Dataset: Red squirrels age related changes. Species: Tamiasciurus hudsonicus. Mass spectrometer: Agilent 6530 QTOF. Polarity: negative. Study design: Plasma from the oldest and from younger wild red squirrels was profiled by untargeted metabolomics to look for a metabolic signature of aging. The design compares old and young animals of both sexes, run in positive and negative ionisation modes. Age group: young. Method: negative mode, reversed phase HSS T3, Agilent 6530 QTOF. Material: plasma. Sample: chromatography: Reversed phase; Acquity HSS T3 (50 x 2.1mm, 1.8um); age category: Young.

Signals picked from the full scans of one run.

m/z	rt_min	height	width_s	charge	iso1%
199.038	0.68	6.1e4	3	1	8
254.982	0.68	2.7e4	3	1	9
264.058	0.68	2.5e4	3	1	13
149.046	0.68	2.1e4	3	1	7
167.020	0.68	2.0e4	4	-	-
191.052	0.68	1.8e4	3	-	-
207.050	0.68	1.6e4	4	-	-
119.035	0.68	1.4e4	12	-	-
286.042	0.68	1.4e4	3	1	26
274.104	0.68	1.3e4	3	-	-
228.081	0.68	1.3e4	3	-	-
324.093	0.68	1.2e4	3	-	-
343.998	0.68	1.1e4	3	-	-
243.061	0.68	1.0e4	4	-	-
115.004	0.68	1.0e4	3	-	-
144.031	0.69	4.3e4	3	-	-
105.020	0.70	3.9e4	4	1	4
146.078	0.70	1.1e4	3	-	-
188.057	0.71	1.0e4	3	-	-
145.015	0.71	2.1e5	3	-	-
195.811	0.71	4.1e4	8	-	-
101.025	0.71	3.7e4	3	1	4
202.973	0.71	2.6e4	4	-	-
199.805	0.71	2.4e4	8	-	-
87.010	0.71	1.8e4	4	-	-
197.808	0.73	5.1e4	8	-	-
279.039	0.73	2.8e4	9	1	11
175.026	0.73	2.3e4	3	-	-
191.020	0.74	2.2e5	4	1	6
248.979	0.74	2.5e4	4	1	7
270.960	0.74	1.5e4	3	-	-
168.982	0.74	1.4e4	5	-	-
147.030	0.78	1.2e4	3	-	-
146.983	0.85	4.0e4	8	1	4
269.088	0.86	4.4e4	11	1	11
208.974	0.86	2.8e4	14	-	-
126.999	0.86	1.3e4	6	-	-
201.038	0.86	1.0e5	12	1	7
187.042	0.86	4.3e4	5	1	8
125.001	0.86	3.5e4	6	-	-
90.029	0.86	3.1e4	5	-	-
173.009	0.86	1.7e4	6	-	-
313.051	0.86	1.1e4	11	1	16
186.044	0.87	1.1e4	5	-	-
88.989	0.88	8.7e5	4	-	-
128.036	0.91	2.4e5	4	-	-
240.050	0.91	1.8e4	5	1	12
308.098	0.91	1.1e4	4	-	-
185.994	0.91	1.1e4	5	-	-
247.985	0.91	1.1e4	5	-	-
145.015	0.92	7.7e4	6	-	-
101.025	0.92	1.4e4	6	1	7
243.062	0.94	1.5e4	5	1	10
175.025	0.96	1.2e4	6	-	-
188.055	0.98	1.3e4	4	-	-
89.025	0.99	9.0e5	5	-	-
179.056	0.99	7.0e4	5	-	-
189.040	1.00	4.7e4	4	-	-
205.035	1.00	1.8e4	4	1	9
115.004	1.01	4.3e4	4	1	4
209.009	1.01	3.0e4	4	-	-
167.020	1.01	4.2e4	5	1	7
225.060	1.01	1.5e4	11	-	-
147.028	1.02	1.5e4	6	-	-
133.050	1.02	1.4e4	7	1	8
191.020	1.05	2.2e5	5	1	7
135.030	1.10	6.6e4	12	1	9
171.008	1.10	1.2e4	6	1	9
128.035	1.22	8.1e4	5	1	7
115.003	1.27	1.6e4	5	1	6
151.026	1.30	7.6e4	6	1	7
188.056	1.33	1.0e4	4	-	-
180.066	1.34	1.7e5	5	1	10
117.019	1.34	7.5e4	6	1	5
424.136	1.34	4.3e4	3	1	20
383.122	1.34	2.4e4	4	1	22
238.025	1.34	1.0e4	6	-	-
248.053	1.35	1.1e4	9	1	15
279.039	1.36	1.3e5	7	1	11
209.012	1.37	1.7e4	6	-	-
243.062	1.38	2.1e4	7	1	11
289.067	1.38	1.6e4	5	1	13
189.040	1.41	2.3e4	6	1	10
161.045	1.51	3.0e4	15	-	-
215.036	1.53	1.8e4	9	-	-
160.841	1.53	1.6e4	27	-	-
162.838	1.53	1.4e4	27	-	-
103.040	1.54	3.2e4	10	1	5
117.019	1.54	1.8e4	5	1	6
171.027	1.54	1.5e4	13	-	-
229.069	1.54	1.5e4	10	1	14
207.088	1.59	7.5e4	5	1	9
130.087	1.62	8.9e4	10	1	7
198.074	1.62	1.2e4	7	1	13
263.044	1.62	1.1e4	12	-	-
129.060	1.72	6.6e4	10	-	-
207.087	1.81	2.5e4	5	1	10
387.022	1.87	1.1e4	14	1	17
267.074	1.87	4.8e5	6	1	12
535.155	1.87	1.2e5	4	1	25
